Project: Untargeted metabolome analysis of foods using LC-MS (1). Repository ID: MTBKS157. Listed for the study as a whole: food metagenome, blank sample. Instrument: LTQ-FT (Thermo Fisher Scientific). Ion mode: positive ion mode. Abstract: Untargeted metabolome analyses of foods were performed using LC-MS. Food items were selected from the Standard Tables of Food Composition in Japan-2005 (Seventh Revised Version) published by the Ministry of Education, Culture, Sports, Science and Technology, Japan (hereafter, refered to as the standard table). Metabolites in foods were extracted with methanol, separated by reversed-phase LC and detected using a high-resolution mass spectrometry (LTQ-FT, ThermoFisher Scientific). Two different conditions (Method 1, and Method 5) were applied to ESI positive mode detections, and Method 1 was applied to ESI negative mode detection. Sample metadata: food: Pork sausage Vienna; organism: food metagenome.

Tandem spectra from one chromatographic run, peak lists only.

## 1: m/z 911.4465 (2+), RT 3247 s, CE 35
```
1091.5436[100]
731.3462[70]
860.3342[53]
1316.5311[51]
800.4236[48]
849.2569[40]
894.4273[37]
962.4670[36]
1053.7157[35]
1009.2304[28]
```

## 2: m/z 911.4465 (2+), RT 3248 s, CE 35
```
1091.4192[100]
731.3569[83]
973.4357[38]
1316.5736[37]
962.5603[33]
860.4579[33]
800.4568[32]
849.4152[26]
506.2877[18]
789.3751[12]
```

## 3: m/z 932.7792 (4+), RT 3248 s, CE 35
```
1124.9769[100]
1999.9637[99]
983.0053[51]
1089.3455[43]
1089.9746[40]
1081.7225[37]
1080.6641[33]
1991.0841[32]
983.7952[32]
1996.5011[30]
```

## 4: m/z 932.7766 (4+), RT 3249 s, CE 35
```
1089.4808[100]
1958.1091[91]
1125.2102[87]
982.8000[80]
1952.4597[75]
1080.9294[67]
1940.5297[65]
1124.4548[51]
1995.4562[49]
872.3383[45]
```

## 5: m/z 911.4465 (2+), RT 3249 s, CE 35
```
1091.4204[100]
731.4113[70]
1092.4302[69]
1317.5862[57]
974.4647[52]
973.3972[51]
860.3467[47]
963.5491[44]
1316.8922[35]
789.3547[34]
```

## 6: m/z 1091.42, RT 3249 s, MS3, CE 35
```
1073.7476[100]
569.1793[89]
918.3466[69]
861.2546[67]
879.1022[48]
729.1182[37]
900.5178[35]
716.4499[32]
960.5802[29]
608.2263[26]
```

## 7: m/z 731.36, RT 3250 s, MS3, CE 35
```
506.2980[100]
284.1223[26]
509.4540[20]
566.4813[18]
577.4430[11]
256.4709[10]
488.0123[7]
481.2671[5]
713.2462[4]
409.4052[4]
```

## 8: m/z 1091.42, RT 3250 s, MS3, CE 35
```
569.2212[100]
762.0881[90]
787.5078[83]
486.4676[71]
918.5024[65]
720.2219[53]
1055.5443[52]
900.4868[50]
864.3177[44]
919.1217[35]
```

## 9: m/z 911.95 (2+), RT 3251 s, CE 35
```
731.3675[100]
1091.5182[98]
800.3753[49]
1316.6022[44]
962.3745[37]
860.4802[37]
849.4600[26]
973.5307[24]
506.4079[22]
1092.6178[10]
```

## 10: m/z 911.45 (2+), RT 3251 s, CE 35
```
1091.4843[100]
731.3301[83]
1316.5297[59]
800.2892[55]
849.2396[44]
973.5630[36]
892.8508[33]
1782.5782[31]
962.6002[24]
506.3213[18]
```

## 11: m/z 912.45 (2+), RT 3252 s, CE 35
```
1092.5470[100]
731.4261[75]
1091.4739[65]
732.4892[57]
800.7279[42]
1316.9342[39]
860.6201[38]
849.3974[33]
962.4560[29]
861.4653[27]
```

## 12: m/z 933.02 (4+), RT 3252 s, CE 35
```
1794.8602[100]
1900.1058[31]
1125.0660[16]
1034.0302[14]
1984.5936[12]
1953.1163[10]
1089.3671[10]
1080.7745[10]
1901.8586[9]
1881.7058[9]
```

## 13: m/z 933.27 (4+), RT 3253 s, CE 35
```
1124.8995[100]
805.1297[48]
911.9647[46]
1898.9426[40]
1089.6660[40]
872.5953[40]
982.9267[36]
1962.8938[29]
1125.8740[29]
1060.9177[28]
```

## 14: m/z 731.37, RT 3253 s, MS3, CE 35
```
506.3788[100]
566.2186[42]
713.4149[40]
695.4772[38]
577.3221[27]
488.0462[17]
509.3347[10]
436.4198[10]
696.4272[9]
559.4744[8]
```

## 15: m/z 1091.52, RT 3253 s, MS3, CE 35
```
602.8247[100]
827.8719[95]
322.5163[92]
```

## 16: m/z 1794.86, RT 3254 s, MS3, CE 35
```
1788.4639[100]
1792.2598[57]
1775.5076[51]
1030.5985[26]
1789.2145[18]
861.6446[17]
658.7183[13]
1683.1366[11]
1780.0551[9]
1067.4650[8]
```

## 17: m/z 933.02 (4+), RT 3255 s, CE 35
```
1986.2789[100]
1955.9563[39]
1125.1803[32]
1980.4220[32]
1951.8650[26]
1890.3092[24]
1089.9396[23]
1992.5404[23]
1984.3868[18]
1966.9332[18]
```

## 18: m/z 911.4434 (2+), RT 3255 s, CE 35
```
1092.5507[100]
1317.6622[68]
1091.3901[66]
731.4140[61]
962.4282[48]
732.3669[35]
860.4977[34]
973.3828[28]
1778.7330[27]
800.8738[24]
```

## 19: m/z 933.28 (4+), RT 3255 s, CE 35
```
1999.8224[100]
1966.4991[67]
1983.5471[66]
1977.1033[49]
1987.4988[48]
883.3859[46]
1997.1212[45]
1998.9397[42]
1946.3964[42]
1980.1912[41]
```

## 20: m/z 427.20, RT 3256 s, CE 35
```
409.1839[100]
314.2880[72]
333.2253[43]
410.3411[35]
269.1692[34]
390.9517[31]
355.8316[23]
279.1395[22]
355.2087[20]
281.2517[15]
```

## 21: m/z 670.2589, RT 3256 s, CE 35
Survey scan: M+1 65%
```
638.3159[100]
462.2504[29]
652.3296[23]
464.3024[17]
620.4786[9]
634.2907[7]
```

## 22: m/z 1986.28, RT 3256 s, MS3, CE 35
```
1923.5093[100]
1884.4846[36]
1940.5999[28]
1908.4778[27]
1888.9009[22]
1820.0552[18]
1974.9211[17]
1895.5308[16]
1966.0815[13]
1952.4746[12]
```

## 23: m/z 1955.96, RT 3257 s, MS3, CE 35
```
1923.3757[100]
1913.1194[35]
1937.6140[34]
1900.8533[29]
1932.9895[15]
1952.4402[11]
1882.0381[6]
1934.4670[6]
1805.7795[5]
```

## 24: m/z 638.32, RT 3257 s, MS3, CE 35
```
464.3640[100]
620.3225[45]
462.2781[44]
602.5734[7]
584.3967[5]
463.2122[4]
576.2186[2]
```

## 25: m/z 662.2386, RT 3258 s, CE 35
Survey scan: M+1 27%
```
357.0181[100]
306.1739[71]
644.2462[55]
533.0326[32]
193.0777[24]
322.1267[19]
624.0942[13]
532.3958[9]
587.1762[8]
625.5977[8]
```

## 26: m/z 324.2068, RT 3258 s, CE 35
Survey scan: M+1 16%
```
268.1088[100]
212.1790[2]
```

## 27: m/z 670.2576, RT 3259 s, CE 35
```
638.2755[100]
464.4488[18]
652.2917[15]
462.2798[15]
620.2446[8]
634.3299[6]
511.0903[3]
638.8939[2]
576.2529[2]
```

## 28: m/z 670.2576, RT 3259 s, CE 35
```
534.1606[100]
639.3862[30]
506.2213[18]
653.4623[11]
638.7532[9]
591.0138[6]
229.1809[5]
464.2957[4]
529.2033[4]
508.2209[4]
```

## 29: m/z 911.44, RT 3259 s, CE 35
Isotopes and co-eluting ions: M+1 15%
```
731.2505[100]
858.9447[93]
835.3609[79]
506.4465[68]
885.8281[62]
849.3441[60]
899.7198[39]
884.7102[31]
861.5222[30]
863.4086[26]
```

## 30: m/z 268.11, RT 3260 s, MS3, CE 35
```
212.0558[100]
252.1685[5]
```

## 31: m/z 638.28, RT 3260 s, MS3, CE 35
```
464.3356[100]
462.2341[91]
620.2742[86]
602.1378[18]
594.3581[4]
558.3322[3]
578.4826[3]
297.3118[3]
518.1591[3]
```

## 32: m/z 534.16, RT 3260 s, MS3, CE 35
```
394.2701[100]
380.2404[93]
369.1433[54]
506.3425[27]
230.9087[25]
343.3635[20]
216.9933[17]
397.1141[6]
337.0040[5]
414.2639[3]
```

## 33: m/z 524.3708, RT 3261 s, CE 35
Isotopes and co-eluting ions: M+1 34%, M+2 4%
```
506.4405[100]
184.0425[10]
```

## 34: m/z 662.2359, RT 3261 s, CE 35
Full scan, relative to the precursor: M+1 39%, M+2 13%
```
357.0623[100]
644.1470[71]
306.0759[27]
322.0639[26]
533.0217[16]
587.0033[14]
193.0737[13]
515.7376[9]
499.7935[5]
221.0761[5]
```

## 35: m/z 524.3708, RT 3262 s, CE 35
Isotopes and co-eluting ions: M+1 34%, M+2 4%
```
507.5392[100]
506.4444[60]
183.9862[18]
185.0634[4]
508.6770[3]
444.8254[2]
```

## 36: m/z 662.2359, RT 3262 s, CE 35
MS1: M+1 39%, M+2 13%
```
306.1985[100]
358.0700[92]
645.1580[92]
357.0663[85]
307.1321[51]
322.0550[47]
193.1789[34]
533.7897[29]
322.9631[20]
631.2694[19]
```

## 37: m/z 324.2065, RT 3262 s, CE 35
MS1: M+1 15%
```
268.1628[100]
212.0225[3]
```

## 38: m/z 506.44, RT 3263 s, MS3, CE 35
```
447.3520[100]
397.8021[5]
323.2333[3]
311.4879[3]
```

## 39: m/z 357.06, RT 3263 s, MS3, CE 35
```
193.0189[100]
128.5145[3]
```

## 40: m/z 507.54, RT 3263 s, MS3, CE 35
```
448.4594[100]
291.2531[9]
288.7932[3]
307.2613[3]
184.5068[3]
364.7641[2]
```

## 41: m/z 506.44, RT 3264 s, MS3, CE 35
```
447.4156[100]
448.4565[72]
312.6245[29]
162.8809[13]
329.3903[8]
371.1856[5]
479.4927[4]
138.5924[3]
```

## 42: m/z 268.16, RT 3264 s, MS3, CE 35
```
212.1371[100]
252.1131[10]
```

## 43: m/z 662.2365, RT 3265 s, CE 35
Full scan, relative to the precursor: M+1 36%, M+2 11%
```
356.9955[100]
644.2331[56]
306.1508[52]
322.0971[28]
193.0512[22]
533.1266[14]
339.1221[13]
246.9724[11]
515.9219[8]
532.4140[8]
```

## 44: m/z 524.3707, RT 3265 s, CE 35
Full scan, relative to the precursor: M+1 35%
```
506.4218[100]
184.0573[10]
```

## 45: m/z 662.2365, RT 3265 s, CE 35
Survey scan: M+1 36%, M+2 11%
```
645.1695[100]
358.0592[89]
357.1304[70]
306.1273[62]
307.1334[36]
321.9239[32]
534.0046[29]
193.1032[29]
323.0397[29]
588.1747[25]
```

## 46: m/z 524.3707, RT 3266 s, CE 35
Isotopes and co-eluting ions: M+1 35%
```
506.4719[100]
507.4814[65]
184.0765[19]
184.9942[4]
508.2598[2]
```

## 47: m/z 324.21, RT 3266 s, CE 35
```
268.1320[100]
```

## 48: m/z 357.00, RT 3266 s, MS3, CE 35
```
193.0855[100]
161.1696[3]
```

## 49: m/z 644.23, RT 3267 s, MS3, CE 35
```
288.1304[100]
212.9724[25]
271.0871[24]
357.1320[10]
596.0667[7]
377.7162[4]
609.9670[3]
```

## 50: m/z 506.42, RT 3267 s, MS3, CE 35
```
447.3608[100]
311.2324[9]
162.8940[5]
164.7855[2]
```

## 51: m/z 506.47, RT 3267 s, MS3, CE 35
```
448.2991[100]
447.5513[51]
222.1189[14]
489.1753[8]
312.4279[4]
```

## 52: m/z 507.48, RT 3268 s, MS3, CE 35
```
448.4177[100]
447.5468[13]
312.5273[6]
475.1702[6]
460.9374[6]
489.3968[6]
207.2281[5]
```

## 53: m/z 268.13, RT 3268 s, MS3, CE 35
```
212.0447[100]
252.2395[7]
```

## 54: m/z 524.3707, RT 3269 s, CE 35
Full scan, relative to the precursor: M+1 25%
```
506.4665[100]
184.0318[12]
```

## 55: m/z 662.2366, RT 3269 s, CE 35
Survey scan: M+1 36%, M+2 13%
```
645.0693[100]
305.9416[48]
630.8642[47]
358.3260[44]
194.1296[33]
247.0814[28]
648.3002[24]
271.1740[21]
323.2640[20]
287.8893[17]
```

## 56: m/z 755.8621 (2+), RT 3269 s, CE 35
```
717.4363[100]
794.3002[69]
673.4146[61]
1288.3058[50]
675.3284[47]
660.2388[37]
1032.6599[37]
833.1949[36]
1289.0387[25]
693.3865[25]
```

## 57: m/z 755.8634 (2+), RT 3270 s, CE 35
```
794.2070[100]
1288.3496[64]
717.4398[64]
660.3784[53]
675.0914[46]
818.4491[40]
693.0144[35]
673.2350[34]
1032.4966[30]
844.1484[28]
```

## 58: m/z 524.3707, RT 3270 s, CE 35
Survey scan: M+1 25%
```
507.4059[100]
184.0870[56]
506.4544[39]
496.2368[16]
271.0241[4]
```

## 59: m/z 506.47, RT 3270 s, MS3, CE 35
```
447.3653[100]
181.1031[3]
```

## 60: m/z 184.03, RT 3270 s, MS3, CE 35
```
86.0181[100]
125.0294[30]
60.1695[4]
```

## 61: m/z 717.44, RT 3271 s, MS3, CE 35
```
534.4866[100]
699.4520[97]
563.3396[92]
681.4825[91]
506.1808[89]
552.4927[75]
682.4531[66]
524.3734[47]
378.1604[39]
467.1721[32]
```

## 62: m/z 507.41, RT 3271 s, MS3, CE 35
```
448.4406[100]
447.5457[32]
412.0009[3]
312.3981[3]
463.3451[3]
207.8902[2]
166.8851[2]
164.0605[2]
```

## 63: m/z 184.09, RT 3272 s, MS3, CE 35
```
85.9633[100]
60.0404[56]
```

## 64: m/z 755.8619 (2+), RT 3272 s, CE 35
```
794.4096[100]
717.4441[64]
1288.3291[59]
660.4607[56]
693.0629[43]
635.7438[32]
833.0460[29]
673.2001[28]
1032.9542[28]
461.1185[17]
```

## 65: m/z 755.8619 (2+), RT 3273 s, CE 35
```
794.3572[100]
717.3936[64]
833.2872[64]
1288.4423[58]
818.4781[43]
660.4109[39]
675.2084[38]
1289.4086[27]
673.2860[26]
693.1835[23]
```

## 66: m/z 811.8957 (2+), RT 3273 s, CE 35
```
892.3051[100]
700.7619[88]
1117.2552[70]
731.4930[62]
949.3087[31]
1400.6752[21]
775.2569[16]
830.6176[15]
729.3622[14]
794.4064[14]
```

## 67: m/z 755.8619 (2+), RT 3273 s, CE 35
```
794.2447[100]
739.5206[96]
718.4602[81]
717.3771[79]
1289.4160[78]
1033.4830[64]
795.2846[60]
738.6263[55]
661.3789[47]
1288.6038[47]
```

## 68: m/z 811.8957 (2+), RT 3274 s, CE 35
```
892.3657[100]
700.7853[51]
731.3215[50]
949.3480[23]
1117.4189[20]
506.3217[20]
793.3721[15]
893.5031[13]
729.4429[11]
775.2424[11]
```

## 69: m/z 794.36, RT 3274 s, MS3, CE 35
```
675.3736[100]
776.4706[80]
461.2910[55]
361.8747[42]
693.2429[32]
580.1856[31]
639.2906[19]
561.9930[18]
766.7000[17]
665.6722[14]
```

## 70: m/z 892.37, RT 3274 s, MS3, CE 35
```
775.3105[100]
757.7007[13]
857.2344[8]
662.1551[5]
475.9108[5]
440.4951[4]
875.0181[4]
281.3749[4]
```

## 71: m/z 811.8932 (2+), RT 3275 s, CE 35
```
892.2932[100]
731.2818[53]
700.7528[35]
1117.3165[25]
949.2950[21]
793.1561[18]
830.5272[16]
775.2302[15]
674.3262[10]
1400.5870[10]
```

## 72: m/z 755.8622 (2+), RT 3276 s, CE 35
```
794.2903[100]
717.5325[94]
660.3944[69]
833.1971[57]
1288.4103[56]
675.3077[56]
1289.5114[53]
818.4311[46]
673.6414[40]
795.2884[37]
```

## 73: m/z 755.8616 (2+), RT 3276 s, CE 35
```
794.3987[100]
717.4130[93]
833.1411[49]
1288.4139[47]
675.3065[35]
818.4000[30]
1032.4604[27]
737.5036[25]
673.2375[21]
580.2798[17]
```

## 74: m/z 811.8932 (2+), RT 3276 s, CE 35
```
892.2818[100]
700.8554[71]
731.3306[56]
1117.3110[22]
775.2478[17]
949.3776[17]
674.4481[14]
793.0624[13]
830.4266[12]
893.2905[12]
```

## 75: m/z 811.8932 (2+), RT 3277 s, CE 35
```
701.3002[100]
893.3466[85]
892.2017[76]
731.2619[72]
732.4680[50]
1117.7361[36]
950.2702[36]
794.1252[26]
1401.5916[25]
675.3851[25]
```

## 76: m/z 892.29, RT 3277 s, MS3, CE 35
```
775.2764[100]
874.4743[39]
575.0427[17]
649.5246[17]
763.4649[11]
793.5305[11]
593.3784[8]
680.4280[8]
758.5599[5]
792.6973[4]
```

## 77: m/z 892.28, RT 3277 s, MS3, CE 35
```
775.1647[100]
575.2239[21]
593.3074[16]
793.1849[10]
875.4716[8]
680.4398[5]
757.2296[5]
486.3036[3]
662.3362[3]
667.3891[3]
```

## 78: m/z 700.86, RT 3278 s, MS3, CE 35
```
686.7847[100]
509.3165[35]
284.1496[25]
452.2253[23]
637.4132[22]
665.4265[22]
575.1473[21]
608.2812[20]
594.6601[15]
588.3968[15]
```

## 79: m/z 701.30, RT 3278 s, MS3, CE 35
```
687.1135[100]
683.1006[69]
509.3826[57]
594.1523[45]
608.3104[43]
575.8162[33]
453.1974[32]
361.8730[31]
484.4558[29]
452.1960[27]
```

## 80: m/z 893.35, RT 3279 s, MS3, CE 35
```
876.0484[100]
575.2225[100]
576.3052[54]
874.8522[50]
775.1035[48]
793.3829[45]
776.4295[39]
680.9747[26]
647.2346[23]
775.7427[23]
```

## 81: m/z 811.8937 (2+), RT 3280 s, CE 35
```
892.3830[100]
731.3714[49]
700.7268[34]
1117.2642[31]
949.1198[17]
830.5143[15]
775.2349[15]
674.3946[13]
506.2616[12]
729.3587[10]
```

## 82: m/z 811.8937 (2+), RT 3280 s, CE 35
```
892.2946[100]
731.4533[58]
700.7639[44]
949.2507[29]
775.2640[24]
1117.3267[22]
830.5690[17]
674.2426[16]
701.3907[15]
506.4514[15]
```

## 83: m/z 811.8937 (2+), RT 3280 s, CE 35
```
701.1660[100]
892.3430[96]
893.3373[56]
731.3659[54]
732.4369[37]
506.3492[26]
1118.3416[23]
949.2305[22]
775.2186[19]
729.9728[18]
```

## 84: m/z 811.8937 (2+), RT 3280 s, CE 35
```
701.7952[100]
893.2720[90]
732.3912[76]
894.2236[63]
892.2849[46]
701.1497[43]
731.3949[41]
1118.4009[31]
950.4560[26]
733.4296[22]
```

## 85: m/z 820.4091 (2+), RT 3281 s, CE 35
```
757.8831[100]
802.4549[92]
892.1841[48]
788.4808[44]
822.1644[42]
1000.3298[40]
730.5047[35]
761.6385[34]
712.2356[32]
634.2427[29]
```

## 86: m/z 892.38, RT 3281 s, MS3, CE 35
```
775.1434[100]
792.8405[18]
662.4861[14]
575.0568[14]
757.2879[13]
399.2230[11]
649.3812[9]
593.5768[8]
874.4037[7]
592.9609[7]
```

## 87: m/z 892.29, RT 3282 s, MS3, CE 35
```
775.2648[100]
575.1282[24]
793.2226[24]
875.4338[22]
662.2560[14]
757.3527[13]
874.4130[13]
593.1606[9]
688.1904[8]
774.6528[8]
```

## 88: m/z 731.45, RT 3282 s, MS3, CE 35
```
506.3469[100]
566.3784[23]
509.3477[15]
538.5355[14]
695.3393[8]
713.4494[5]
577.3902[5]
284.0075[4]
```

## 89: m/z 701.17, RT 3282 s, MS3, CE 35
```
481.1347[100]
509.3250[82]
683.4929[51]
637.0344[48]
476.2638[45]
510.4686[42]
593.3859[32]
686.9652[24]
595.8276[12]
692.1334[10]
```

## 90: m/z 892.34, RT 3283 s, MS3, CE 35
```
775.2794[100]
575.3326[16]
486.3057[12]
593.0816[12]
793.4055[10]
874.5865[9]
505.7514[8]
476.1512[5]
856.3040[5]
662.4162[5]
```

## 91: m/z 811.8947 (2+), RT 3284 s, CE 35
```
701.0883[100]
892.2602[95]
731.3124[62]
893.4172[52]
732.3464[30]
949.2963[27]
506.3047[16]
1117.0590[15]
775.0971[14]
950.2529[13]
```

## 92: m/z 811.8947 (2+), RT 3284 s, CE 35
```
893.3559[100]
701.8559[97]
894.3940[84]
732.3425[83]
892.3674[68]
701.2062[56]
1118.8728[40]
731.4207[39]
506.3011[38]
733.5593[37]
```

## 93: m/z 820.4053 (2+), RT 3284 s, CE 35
```
802.5429[100]
464.4457[72]
310.5822[66]
788.4193[58]
1147.5729[52]
744.2397[50]
1062.6749[46]
695.7147[37]
803.5878[35]
714.4637[29]
```

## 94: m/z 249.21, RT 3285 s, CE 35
```
173.0070[100]
230.9237[31]
116.8981[13]
189.0927[13]
187.1365[12]
174.8652[8]
161.0301[6]
159.0396[5]
221.2221[5]
219.0133[3]
```

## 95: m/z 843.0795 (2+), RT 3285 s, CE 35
```
1661.7771[100]
760.9334[99]
825.3475[83]
833.4272[74]
824.5215[70]
657.3808[63]
626.5245[53]
1142.1790[52]
827.3460[51]
565.2548[34]
```

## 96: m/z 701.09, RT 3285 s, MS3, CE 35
```
452.5563[100]
509.4901[70]
608.4904[50]
408.4282[29]
588.9086[27]
626.7363[24]
609.6247[18]
481.2509[16]
574.9011[15]
541.1995[12]
```

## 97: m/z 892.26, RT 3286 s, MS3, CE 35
```
775.2065[100]
662.2892[22]
593.2307[17]
793.4742[17]
874.8263[11]
649.4153[9]
575.3585[8]
733.7178[7]
486.4793[6]
```

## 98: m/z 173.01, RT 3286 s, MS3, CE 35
```
116.8844[100]
114.8105[67]
58.7899[55]
100.7894[31]
114.2074[15]
```

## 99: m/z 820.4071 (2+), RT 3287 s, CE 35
```
1106.7655[100]
886.7531[83]
768.8040[64]
446.0489[58]
342.5349[51]
792.7514[49]
685.8989[45]
645.6486[42]
464.3743[34]
802.0671[26]
```

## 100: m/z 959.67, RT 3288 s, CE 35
```
931.8788[100]
646.7687[38]
940.8660[37]
584.8785[36]
849.6061[34]
590.3290[30]
711.8483[27]
680.0873[24]
913.1807[19]
929.9329[15]
```

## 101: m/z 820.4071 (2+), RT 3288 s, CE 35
```
659.2575[100]
787.6653[91]
802.6458[85]
374.4576[63]
1087.1045[63]
823.9413[52]
974.0717[49]
724.0200[45]
1055.3223[43]
780.5924[40]
```

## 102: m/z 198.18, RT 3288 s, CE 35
```
97.0414[100]
180.1507[87]
82.9389[59]
121.0162[58]
110.9704[53]
152.0071[51]
107.0476[48]
85.9665[35]
95.0341[31]
69.0279[30]
```

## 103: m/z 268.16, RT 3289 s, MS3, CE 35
```
212.0307[100]
252.1998[6]
```

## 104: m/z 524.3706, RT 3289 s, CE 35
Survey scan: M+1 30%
```
506.4988[100]
184.1001[14]
418.1063[3]
```

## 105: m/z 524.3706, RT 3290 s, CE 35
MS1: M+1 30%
```
507.5079[100]
506.4391[34]
184.0763[12]
508.7540[4]
454.9073[2]
```

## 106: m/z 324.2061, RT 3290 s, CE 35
```
268.1934[100]
212.1316[2]
```

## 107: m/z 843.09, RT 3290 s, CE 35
```
824.9343[100]
817.1085[50]
696.4551[46]
808.4308[45]
825.7481[39]
820.1425[35]
583.8797[33]
791.6812[32]
834.4669[31]
797.6051[29]
```

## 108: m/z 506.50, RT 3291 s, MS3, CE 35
```
447.3316[100]
311.4219[4]
163.1055[3]
460.3569[3]
165.9496[2]
```

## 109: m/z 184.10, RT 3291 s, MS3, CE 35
```
86.0107[100]
```

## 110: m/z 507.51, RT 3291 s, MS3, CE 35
```
448.4232[100]
447.2315[4]
267.0274[3]
163.2047[2]
```

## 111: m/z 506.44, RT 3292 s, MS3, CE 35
```
447.3075[100]
448.4291[57]
```

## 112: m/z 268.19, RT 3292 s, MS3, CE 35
```
212.0658[100]
252.1353[11]
```

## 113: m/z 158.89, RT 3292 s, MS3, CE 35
```
96.8801[100]
114.8515[20]
89.8409[12]
128.9567[11]
116.8910[9]
```

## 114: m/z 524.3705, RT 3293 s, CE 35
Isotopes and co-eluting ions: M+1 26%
```
506.4550[100]
184.0130[16]
```

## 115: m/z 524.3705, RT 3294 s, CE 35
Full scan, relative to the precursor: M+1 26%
```
506.4124[100]
507.4360[73]
184.0833[21]
185.0954[3]
```

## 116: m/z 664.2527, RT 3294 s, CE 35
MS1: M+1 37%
```
308.1464[100]
534.9584[25]
470.1165[23]
341.0502[18]
357.0023[14]
193.1127[7]
645.4351[3]
646.4516[3]
618.5892[3]
232.9992[2]
```

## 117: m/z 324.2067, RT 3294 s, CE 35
```
268.2066[100]
```

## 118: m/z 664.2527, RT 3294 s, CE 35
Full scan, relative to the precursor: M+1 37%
```
309.1336[100]
308.1868[89]
471.1918[44]
535.9306[44]
597.2293[31]
609.1005[20]
192.9385[18]
584.2487[17]
467.3909[16]
432.7717[14]
```
